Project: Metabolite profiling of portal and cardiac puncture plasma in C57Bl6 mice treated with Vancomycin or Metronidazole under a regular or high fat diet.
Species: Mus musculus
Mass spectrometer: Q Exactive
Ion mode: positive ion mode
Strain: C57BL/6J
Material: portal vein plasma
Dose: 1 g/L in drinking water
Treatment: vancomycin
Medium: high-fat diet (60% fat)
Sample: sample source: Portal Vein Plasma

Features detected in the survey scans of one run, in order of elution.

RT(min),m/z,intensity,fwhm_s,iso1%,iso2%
6.71,755.533,2.8e5,3,-,-
6.71,771.598,2.0e5,4,-,-
6.71,84.393,1.5e6,1,-,-
6.71,791.617,5.7e5,3,-,-
6.71,87.622,5.6e5,3,-,-
6.71,787.656,5.5e5,4,-,-
6.71,209.091,3.5e5,3,-,-
6.71,159.982,1.6e5,3,-,-
6.72,193.095,1.6e5,1,-,-
6.73,84.505,4.5e5,2,-,-
6.73,84.059,2.2e5,5,-,-
6.73,184.072,1.4e6,12,-,-
6.73,424.339,9.2e5,4,27,-
6.73,639.942,1.7e5,8,-,-
6.74,84.507,2.1e6,2,-,-
6.74,773.616,3.9e5,3,-,-
6.75,178.133,2.8e5,4,-,-
6.76,84.505,1.0e6,4,-,-
6.76,270.216,2.2e5,3,-,-
6.76,84.507,2.3e6,4,-,-
6.76,84.619,1.0e6,4,-,-
6.76,189.639,7.0e5,5,25,-
6.76,84.617,5.1e5,5,-,-
6.76,189.889,2.6e5,5,-,-
6.77,746.563,1.4e6,4,53,-
6.77,309.178,2.8e5,2,-,-
6.77,759.623,5.5e5,5,-,-
6.77,769.551,2.8e5,4,65,-
6.78,425.284,2.3e5,3,-,-
6.78,771.062,2.2e5,3,-,-
6.78,744.547,1.9e6,3,46,-
6.78,744.584,1.9e6,3,55,-
6.78,81.616,7.5e5,1,-,-
6.78,730.532,2.6e6,3,50,-
6.78,774.629,3.0e5,6,77,-
6.78,781.046,2.7e5,2,55,-
6.78,776.607,2.7e5,3,-,-
6.78,81.393,2.5e5,3,-,-
6.78,84.731,2.4e5,3,-,-
6.79,166.085,1.2e6,1,-,-
